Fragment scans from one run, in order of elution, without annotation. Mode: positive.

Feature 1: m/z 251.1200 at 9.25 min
223.0105: 999,
218.9953: 187,
233.1679: 128,
205.0229: 100,
190.9795: 64,
206.9935: 49,
209.0063: 49,
234.2256: 23

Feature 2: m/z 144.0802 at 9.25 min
112.0725: 999,
98.0949: 539,
126.0366: 376,
127.1449: 261,
116.0597: 244,
111.1136: 134,
102.0451: 118,
101.0938: 111,
99.0753: 100,
117.1155: 99

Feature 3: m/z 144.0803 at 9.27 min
112.0731: 999,
98.1140: 396,
84.0881: 303,
127.0455: 267,
126.1455: 266,
101.0112: 164,
102.1066: 119,
85.0632: 108,
111.1289: 96,
88.1199: 87

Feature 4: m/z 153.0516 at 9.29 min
121.0728: 999,
135.0715: 729,
125.0978: 343,
107.0919: 124,
93.0893: 68,
139.0442: 59,
95.1240: 43,
97.1342: 41,
136.1506: 38,
123.0789: 35

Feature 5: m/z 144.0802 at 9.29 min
112.1014: 999,
98.1241: 573,
84.0826: 401,
127.0792: 385,
126.0982: 329,
101.0158: 316,
116.1348: 273,
102.0977: 169,
117.0961: 141,
115.0081: 133

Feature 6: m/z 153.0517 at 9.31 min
121.0579: 999,
135.0794: 816,
125.1086: 471,
107.1097: 144,
139.1286: 122,
111.1083: 119,
93.1152: 79,
136.0592: 56,
95.1320: 55,
97.1323: 48

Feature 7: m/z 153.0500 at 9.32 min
121.0968: 999,
135.0760: 675,
125.1018: 305,
139.1366: 84,
123.0521: 57,
97.1287: 48,
93.1061: 47,
136.1045: 35

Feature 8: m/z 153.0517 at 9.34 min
121.0404: 999,
135.0264: 660,
125.0621: 439,
111.0867: 125,
107.0573: 104,
139.0855: 77,
109.1483: 55,
123.0290: 55,
136.0071: 51,
110.0675: 35

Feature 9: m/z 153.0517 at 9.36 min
121.0409: 999,
135.0502: 719,
125.0829: 322,
111.1015: 162,
107.1342: 89,
139.1083: 63,
97.1092: 49,
123.0935: 47,
136.1034: 42,
110.1161: 36

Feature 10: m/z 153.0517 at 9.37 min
121.1029: 999,
135.1163: 682,
125.0953: 427,
111.1406: 168,
107.1234: 125,
139.1135: 113,
123.1177: 53,
136.1350: 45,
110.1066: 27,
124.0875: 26

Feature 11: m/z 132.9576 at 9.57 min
88.9510: 999,
88.0219: 929,
100.9869: 684,
105.0690: 206,
87.0564: 134,
90.0587: 45,
115.0701: 29,
96.9350: 24,
91.0610: 20

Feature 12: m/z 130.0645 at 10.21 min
84.0361: 999,
74.0458: 622,
87.0711: 329,
98.1153: 191,
86.0471: 182,
113.0979: 175,
85.0647: 126,
99.1112: 59,
100.9740: 58,
100.1302: 24

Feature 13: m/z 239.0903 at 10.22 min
179.0832: 999,
221.0827: 804,
193.0807: 599

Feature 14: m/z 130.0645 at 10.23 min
84.1149: 999,
86.9985: 280,
113.1488: 204,
112.1142: 204,
86.1160: 191,
85.1078: 105,
99.1348: 78,
101.0514: 67

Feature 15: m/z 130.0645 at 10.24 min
84.1035: 999,
74.1084: 539,
87.0653: 303,
98.1154: 112,
85.0503: 52,
71.1019: 38,
100.0951: 36

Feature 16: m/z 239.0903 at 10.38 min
179.0869: 999,
221.0809: 815,
193.0871: 574

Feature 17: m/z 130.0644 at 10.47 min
87.0825: 999,
86.0948: 765,
59.0850: 89,
120.9756: 77,
72.0908: 62,
100.1087: 60,
97.1228: 57,
69.0290: 52,
101.0710: 50,
114.1485: 47

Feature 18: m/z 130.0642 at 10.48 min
84.0822: 999,
102.1087: 579,
87.0831: 368,
112.0604: 328,
98.1147: 222,
88.0512: 167,
85.0486: 123,
121.1644: 104,
111.0604: 28

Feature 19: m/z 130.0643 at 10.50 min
84.1077: 999,
102.0965: 556,
87.1115: 358,
86.0724: 265,
99.1188: 231,
113.1274: 195,
103.0587: 87,
97.1035: 42,
89.0691: 22

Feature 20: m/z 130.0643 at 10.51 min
84.1052: 999,
102.1031: 437,
87.0367: 183,
85.1170: 131,
86.1212: 119,
98.1317: 102,
99.1108: 102,
103.0265: 68

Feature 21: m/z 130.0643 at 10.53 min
87.0270: 999,
113.1482: 947,
74.0710: 830,
85.1147: 537,
99.0710: 298,
121.0947: 82,
100.0187: 79,
103.0332: 54

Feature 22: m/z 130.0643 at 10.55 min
86.9868: 999,
85.1009: 405,
74.0739: 335,
115.0445: 98,
66.9946: 52,
69.9900: 48,
88.8898: 42

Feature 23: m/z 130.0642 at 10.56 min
86.0859: 999,
87.0629: 940,
113.1197: 720,
85.1177: 410,
98.0725: 354,
99.1208: 316,
88.0779: 278,
97.0857: 207,
117.1055: 89,
116.0341: 72

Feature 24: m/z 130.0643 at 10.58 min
87.0468: 999,
74.0368: 939,
86.0479: 782,
99.0937: 611,
70.1043: 288,
91.1066: 232,
103.0610: 196,
75.0007: 80,
72.0951: 62,
95.0672: 59

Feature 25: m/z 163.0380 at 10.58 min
133.0640: 999,
135.0446: 287,
107.0743: 198,
131.0563: 171,
145.0845: 90,
149.0718: 87,
134.1552: 85,
89.0852: 53,
117.0998: 28,
132.0648: 25

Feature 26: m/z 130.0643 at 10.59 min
84.1085: 999,
102.1198: 561,
113.1404: 361,
86.9978: 306,
98.1164: 204,
112.1074: 203,
74.0424: 162,
86.0712: 87,
85.1122: 56,
89.0965: 40

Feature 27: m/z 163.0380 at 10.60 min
133.0693: 999,
135.0383: 309,
131.0072: 149,
107.0853: 137,
149.0303: 111,
145.0318: 60,
134.0425: 30

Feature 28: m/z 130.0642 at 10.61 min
84.1050: 999,
87.0724: 273,
113.1462: 141,
85.0888: 96,
97.1299: 51

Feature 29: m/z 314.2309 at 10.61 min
255.1623: 999,
153.1483: 204,
135.1370: 106,
171.0787: 31,
144.1168: 23

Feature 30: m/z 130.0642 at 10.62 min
84.0527: 999,
86.9741: 383,
85.0406: 211,
112.1425: 154,
86.0411: 127,
88.0923: 103,
113.1418: 87,
101.1371: 65,
99.0275: 65

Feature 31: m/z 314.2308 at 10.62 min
255.2519: 999,
153.1337: 201,
135.1490: 119,
171.1698: 26,
144.1117: 24

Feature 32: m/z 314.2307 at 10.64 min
255.1892: 999,
153.1029: 214,
135.1452: 124,
171.2119: 26,
144.0522: 24

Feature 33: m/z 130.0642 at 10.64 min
84.0472: 999,
87.0142: 289,
102.1286: 206,
86.0977: 151,
84.9673: 104,
101.0978: 100,
113.1365: 98,
74.0590: 88,
99.1336: 86,
103.1192: 81

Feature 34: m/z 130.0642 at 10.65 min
87.1020: 999,
113.1280: 491,
88.0828: 484,
98.1029: 467,
85.0518: 360,
91.0682: 280,
102.9844: 180,
115.1404: 177,
100.9941: 158,
60.0798: 84

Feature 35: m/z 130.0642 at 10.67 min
84.1081: 999,
102.0949: 814,
87.0435: 468,
98.0681: 277,
86.0585: 266,
103.1275: 61,
97.1129: 58,
77.0833: 54,
101.0573: 43,
100.0871: 35

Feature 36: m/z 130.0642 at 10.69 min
84.0550: 999,
87.0109: 384,
112.1323: 137,
85.0957: 135,
98.1243: 116,
113.1127: 90,
101.0560: 67,
115.0752: 55

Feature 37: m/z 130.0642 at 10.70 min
84.0758: 999,
87.0838: 290,
112.1537: 199,
99.0558: 92,
113.0997: 89,
74.0987: 70,
114.0138: 35,
101.0950: 34,
70.0840: 21

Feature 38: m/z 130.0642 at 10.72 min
84.0841: 999,
87.0577: 436,
112.0873: 209,
113.1318: 159,
86.1135: 131,
74.0784: 119,
85.0890: 96,
101.1180: 51,
57.0648: 41,
71.0086: 23

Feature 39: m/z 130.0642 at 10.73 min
84.0487: 999,
98.1061: 301,
87.0733: 272,
113.1543: 119,
85.0493: 108,
70.0477: 68,
110.1237: 43,
97.0536: 26,
95.0912: 25,
91.1192: 24

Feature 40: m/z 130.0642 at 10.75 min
84.0918: 999,
87.0210: 273,
86.1110: 167,
74.0890: 119,
99.1221: 106,
85.0666: 93,
101.0988: 51,
97.0618: 48,
91.0878: 48,
100.0232: 36

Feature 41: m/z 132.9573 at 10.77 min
105.0980: 999,
89.0342: 656,
101.0244: 612,
86.1013: 75,
87.0930: 56,
115.1161: 51,
88.0808: 39,
89.9693: 20

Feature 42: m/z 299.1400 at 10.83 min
271.2197: 999,
284.2032: 273,
240.2043: 187,
257.1827: 161,
282.2007: 152,
254.2149: 149,
239.1577: 146,
255.2221: 142,
226.1617: 106,
281.2319: 92

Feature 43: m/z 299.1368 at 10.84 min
271.2266: 999,
284.2044: 264,
240.1773: 194,
282.1883: 173,
239.1755: 160,
255.2316: 157,
257.1920: 156,
254.2000: 144,
272.2265: 127,
226.1759: 107

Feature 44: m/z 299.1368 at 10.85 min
271.2396: 999,
284.1966: 256,
240.1777: 197,
239.1807: 186,
257.1968: 165,
282.2149: 163,
254.2074: 154,
255.2116: 154,
272.2142: 128,
226.1499: 122

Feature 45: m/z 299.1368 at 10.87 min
271.2584: 999,
284.2122: 282,
240.2001: 219,
257.2218: 196,
239.1954: 187,
255.2298: 175,
282.2159: 160,
254.2161: 158,
226.2010: 130,
272.2682: 127

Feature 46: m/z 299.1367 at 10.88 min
271.2165: 999,
284.1748: 272,
240.1430: 228,
239.1580: 210,
255.2305: 171,
257.1834: 167,
254.1908: 167,
282.1943: 140,
272.2116: 138,
226.1312: 124

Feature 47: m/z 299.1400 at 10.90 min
271.2607: 999,
284.2218: 270,
240.2351: 231,
255.2537: 172,
257.2290: 170,
239.1954: 170,
282.2305: 164,
254.2226: 155,
272.2393: 143,
226.1852: 138

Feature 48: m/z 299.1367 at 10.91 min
271.2032: 999,
284.1852: 297,
240.1518: 222,
257.1445: 187,
255.1861: 184,
282.1922: 181,
239.1420: 175,
254.1720: 156,
272.2001: 135,
226.1324: 128

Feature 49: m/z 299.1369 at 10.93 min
271.2327: 999,
284.1977: 270,
240.1947: 228,
239.1732: 183,
255.2132: 175,
257.2019: 173,
282.1820: 168,
226.1549: 139,
254.1886: 136,
272.1842: 125

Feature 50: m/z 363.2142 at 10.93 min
327.3159: 999,
309.3319: 626,
345.3282: 585,
267.2667: 286,
297.3245: 221,
291.3008: 159,
281.2729: 150,
269.3070: 149,
121.1206: 120,
249.2718: 89

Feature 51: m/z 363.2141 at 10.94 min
327.2955: 999,
309.2716: 659,
345.2526: 599,
267.2304: 271,
297.2740: 203,
291.2702: 180,
281.2532: 162,
269.2339: 130,
121.0840: 105,
251.2111: 83

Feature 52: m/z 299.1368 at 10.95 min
271.2210: 999,
284.2135: 259,
240.1715: 209,
239.1929: 178,
257.2270: 174,
255.2067: 167,
282.2234: 166,
254.2160: 156,
226.1593: 147,
272.2123: 137

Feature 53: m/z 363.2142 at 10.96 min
327.3060: 999,
309.2899: 627,
345.3125: 608,
267.2854: 328,
297.2469: 230,
291.2696: 173,
281.2534: 155,
269.2415: 148,
121.0885: 119,
249.2372: 98

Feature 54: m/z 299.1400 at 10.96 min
271.2115: 999,
284.1866: 270,
240.1881: 202,
254.1813: 181,
255.2164: 176,
282.1875: 165,
239.1886: 163,
257.2179: 161,
226.2367: 133,
272.2399: 125

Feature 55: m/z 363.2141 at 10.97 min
327.2657: 999,
309.2825: 615,
345.3008: 608,
267.2617: 317,
297.2803: 271,
291.2702: 185,
281.2653: 148,
269.2648: 146,
121.1148: 110,
249.2096: 89

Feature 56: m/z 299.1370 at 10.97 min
271.2050: 999,
284.1563: 276,
240.1582: 211,
282.1321: 174,
257.1715: 173,
254.1600: 169,
255.1978: 164,
239.1532: 163,
281.2330: 144,
272.1881: 134

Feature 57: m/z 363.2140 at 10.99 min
327.2999: 999,
345.3394: 608,
309.3042: 587,
267.2754: 314,
297.3232: 225,
291.2898: 163,
281.2808: 160,
269.2792: 129,
121.1094: 112,
279.3001: 99

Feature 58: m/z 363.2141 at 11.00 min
327.2754: 999,
309.2600: 582,
345.2828: 562,
267.2191: 268,
297.2715: 213,
281.2317: 149,
291.2264: 147,
269.2553: 146,
300.3761: 139,
121.1054: 116

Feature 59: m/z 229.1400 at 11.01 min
211.1331: 999,
147.0639: 400,
129.0860: 391,
193.1088: 98,
197.0887: 75,
201.0983: 60,
141.1404: 55,
111.0306: 53,
194.2019: 46,
212.2066: 45

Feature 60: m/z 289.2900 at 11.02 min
106.1345: 999,
107.1207: 97,
89.1144: 24

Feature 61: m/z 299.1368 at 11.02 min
271.2557: 999,
284.2169: 255,
240.2161: 230,
281.2792: 201,
282.2286: 184,
239.2262: 181,
255.2548: 180,
257.2575: 164,
254.2418: 157,
226.1663: 151

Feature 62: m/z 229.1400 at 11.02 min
211.1349: 999,
147.0711: 391,
129.0876: 349,
193.1803: 105,
201.1205: 67,
197.1995: 66,
212.1622: 63,
111.1459: 54,
187.1637: 49,
198.9629: 41

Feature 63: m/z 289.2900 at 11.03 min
106.1085: 999,
88.1086: 282,
107.1067: 114,
102.1302: 39,
89.1022: 35,
244.3090: 26

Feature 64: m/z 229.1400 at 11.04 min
211.0984: 999,
147.0402: 485,
129.0128: 322,
212.1329: 100,
193.1647: 96,
187.1631: 71,
201.1948: 64,
194.2014: 62,
197.1231: 52,
111.0838: 50

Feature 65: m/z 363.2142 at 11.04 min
327.2515: 999,
309.2921: 657,
345.3142: 638,
267.2448: 295,
297.2808: 234,
291.2583: 180,
281.2487: 164,
269.2611: 164,
121.1192: 114,
249.2448: 103

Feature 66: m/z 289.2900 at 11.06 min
106.1135: 999,
271.3344: 710,
88.1097: 410,
102.1235: 225,
107.1019: 125,
89.1016: 49,
226.2805: 27

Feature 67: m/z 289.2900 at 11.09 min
270.3608: 999,
106.1216: 534,
271.3541: 341,
88.1247: 218,
102.1430: 104,
244.3297: 74,
107.1354: 61

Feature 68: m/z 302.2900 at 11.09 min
285.2994: 999,
201.1874: 751,
132.1286: 370,
202.2007: 287,
183.1774: 151,
104.1368: 128,
173.1746: 99,
131.1331: 66,
228.2755: 64,
207.2099: 55

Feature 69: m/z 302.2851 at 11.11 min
285.2475: 999,
201.1529: 968,
132.1193: 677,
202.1579: 401,
183.1470: 208,
104.1301: 206,
246.2580: 168,
173.1507: 140,
131.1295: 138,
228.2280: 98

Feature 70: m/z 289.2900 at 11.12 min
106.1327: 999,
88.1002: 365,
107.1010: 121,
89.1003: 47,
103.1436: 27

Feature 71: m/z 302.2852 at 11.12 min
201.2056: 999,
285.2914: 836,
132.1391: 817,
202.1971: 472,
104.1068: 261,
183.1748: 217,
131.1498: 182,
173.1607: 140,
158.1974: 96,
228.2689: 93

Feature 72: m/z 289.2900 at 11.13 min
270.3680: 999,
106.1364: 505,
271.3539: 270,
88.1351: 192,
102.1440: 98,
244.3692: 72,
107.1316: 51

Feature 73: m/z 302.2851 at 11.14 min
201.1684: 999,
132.1120: 862,
285.2567: 694,
202.1631: 411,
104.1340: 291,
183.1525: 229,
131.1291: 196,
246.2966: 186,
158.1883: 128,
173.1715: 128

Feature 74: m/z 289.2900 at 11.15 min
106.1133: 999,
271.3407: 921,
88.0936: 403,
102.1152: 189,
107.1131: 153,
244.2790: 111,
89.1045: 52

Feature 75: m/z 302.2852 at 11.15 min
201.1464: 999,
132.1140: 840,
285.2527: 615,
202.1485: 470,
104.1032: 272,
183.1338: 209,
131.0913: 196,
246.2859: 164,
158.1402: 128,
103.0828: 128

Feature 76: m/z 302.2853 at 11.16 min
201.1353: 999,
132.1429: 844,
285.2471: 631,
202.1537: 446,
104.1036: 285,
131.1073: 209,
183.1517: 204,
246.2733: 191,
173.1500: 143,
158.1550: 124

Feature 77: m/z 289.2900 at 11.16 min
270.3562: 999,
106.1270: 509,
88.1264: 195,
271.3432: 137,
102.1523: 102,
244.3188: 67,
107.0878: 35

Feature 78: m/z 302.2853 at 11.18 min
201.1582: 999,
132.1008: 810,
285.2820: 617,
202.1724: 465,
104.0796: 271,
183.1584: 217,
131.1160: 197,
246.2935: 164,
173.1665: 141,
158.1513: 108

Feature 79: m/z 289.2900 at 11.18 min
106.1259: 999,
88.1168: 398,
89.0971: 41

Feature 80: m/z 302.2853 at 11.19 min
201.1372: 999,
132.1083: 844,
285.2574: 509,
202.1541: 448,
104.0798: 267,
183.1444: 227,
131.1177: 213,
246.2749: 184,
173.1347: 123,
158.1481: 118

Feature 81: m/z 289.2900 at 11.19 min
106.1196: 999,
271.3255: 606,
88.0870: 372,
102.1178: 204,
107.1047: 109,
89.0673: 38,
245.3058: 35,
226.2407: 28

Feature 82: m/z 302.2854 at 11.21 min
201.1355: 999,
132.0882: 859,
285.2265: 492,
202.1178: 447,
104.0709: 291,
183.1485: 233,
131.0886: 196,
246.2089: 158,
173.1220: 137,
103.0752: 115

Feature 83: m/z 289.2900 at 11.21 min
270.3368: 999,
106.1100: 484,
271.3290: 274,
102.1338: 101,
107.1014: 44

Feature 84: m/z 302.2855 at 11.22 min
201.1690: 999,
132.1105: 831,
202.1804: 458,
285.2521: 422,
104.1086: 269,
183.1430: 212,
131.1122: 191,
246.2701: 170,
173.1501: 121,
158.1980: 114

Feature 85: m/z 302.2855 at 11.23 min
201.1789: 999,
132.1125: 887,
202.1718: 452,
285.2904: 412,
104.1422: 296,
131.1477: 216,
183.1655: 208,
246.2827: 183,
173.1851: 139,
158.1475: 134

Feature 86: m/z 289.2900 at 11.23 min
107.1383: 999,
118.0235: 89,
261.2954: 55,
257.2336: 55,
259.2816: 44,
188.1845: 43,
266.8286: 29,
274.3050: 29,
201.2180: 28,
189.2142: 26

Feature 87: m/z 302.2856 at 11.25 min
201.1241: 999,
132.0980: 810,
202.1287: 413,
285.2103: 343,
104.0848: 271,
183.1453: 217,
131.0934: 193,
246.2569: 178,
173.1368: 132,
158.1309: 113

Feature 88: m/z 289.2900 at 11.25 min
106.1241: 999,
271.3235: 543,
88.1257: 450,
102.1302: 281,
244.2970: 196,
107.1111: 60,
226.2886: 43,
89.0995: 25

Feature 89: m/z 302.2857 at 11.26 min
201.1441: 999,
132.1264: 859,
202.1577: 416,
285.2863: 314,
104.1142: 269,
183.1838: 206,
131.1370: 197,
246.2812: 165,
173.1583: 138,
158.1691: 108

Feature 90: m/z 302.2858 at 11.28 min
201.1611: 999,
132.1068: 862,
202.1515: 447,
104.0912: 311,
285.2701: 295,
183.1589: 219,
131.1298: 206,
246.2590: 177,
173.1408: 135,
158.1556: 133

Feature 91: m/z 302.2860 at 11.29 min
201.1718: 999,
132.1133: 843,
202.1703: 406,
104.1076: 297,
285.2878: 295,
183.1639: 213,
131.1394: 211,
246.3023: 171,
173.1518: 125,
158.1794: 121

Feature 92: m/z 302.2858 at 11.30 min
201.1389: 999,
132.1122: 943,
202.1550: 452,
104.0916: 344,
131.1126: 248,
183.1477: 218,
285.2394: 212,
246.2646: 203,
173.1065: 145,
158.1429: 126

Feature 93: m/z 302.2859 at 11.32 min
132.1181: 999,
201.1588: 976,
202.1395: 430,
104.0897: 345,
131.0944: 248,
183.1558: 222,
285.2278: 194,
246.2650: 187,
158.1550: 146,
103.1037: 131

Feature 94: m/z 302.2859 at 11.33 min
132.0844: 999,
201.1469: 899,
202.1397: 427,
104.1043: 363,
131.1273: 268,
183.1221: 213,
246.2768: 161,
158.1584: 160,
103.1108: 137,
285.2615: 128

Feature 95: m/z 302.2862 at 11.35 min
132.1200: 999,
201.1767: 898,
202.1570: 368,
104.0929: 328,
131.1360: 260,
183.1632: 206,
158.1641: 155,
246.2710: 150,
103.1146: 124,
173.1528: 114

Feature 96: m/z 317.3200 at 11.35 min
298.6709: 999,
106.1760: 230,
102.2161: 35,
272.4185: 34

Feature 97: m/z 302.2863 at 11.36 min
132.0703: 999,
201.1465: 745,
202.1441: 353,
104.0937: 350,
131.0962: 251,
158.1618: 177,
183.1473: 170,
246.2146: 146,
284.3514: 146,
103.0924: 138

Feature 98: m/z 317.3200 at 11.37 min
298.6685: 999,
106.1998: 222,
272.4333: 36,
102.1802: 32

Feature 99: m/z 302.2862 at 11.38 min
132.0760: 999,
201.1386: 780,
104.1010: 353,
202.1490: 334,
131.0611: 283,
284.3575: 219,
183.1257: 168,
158.1205: 152,
246.2572: 142,
103.1052: 141

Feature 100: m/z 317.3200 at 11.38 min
298.6772: 999,
106.1710: 223,
102.2039: 37,
272.4283: 33

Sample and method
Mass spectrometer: LTQ Orbitrap Velos (Thermo Scientific)
Study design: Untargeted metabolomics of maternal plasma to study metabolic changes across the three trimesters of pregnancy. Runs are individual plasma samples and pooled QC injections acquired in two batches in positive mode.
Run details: run type: pooled QC
Title: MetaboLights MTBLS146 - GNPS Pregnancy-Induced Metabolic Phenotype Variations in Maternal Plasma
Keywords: Homo sapiens
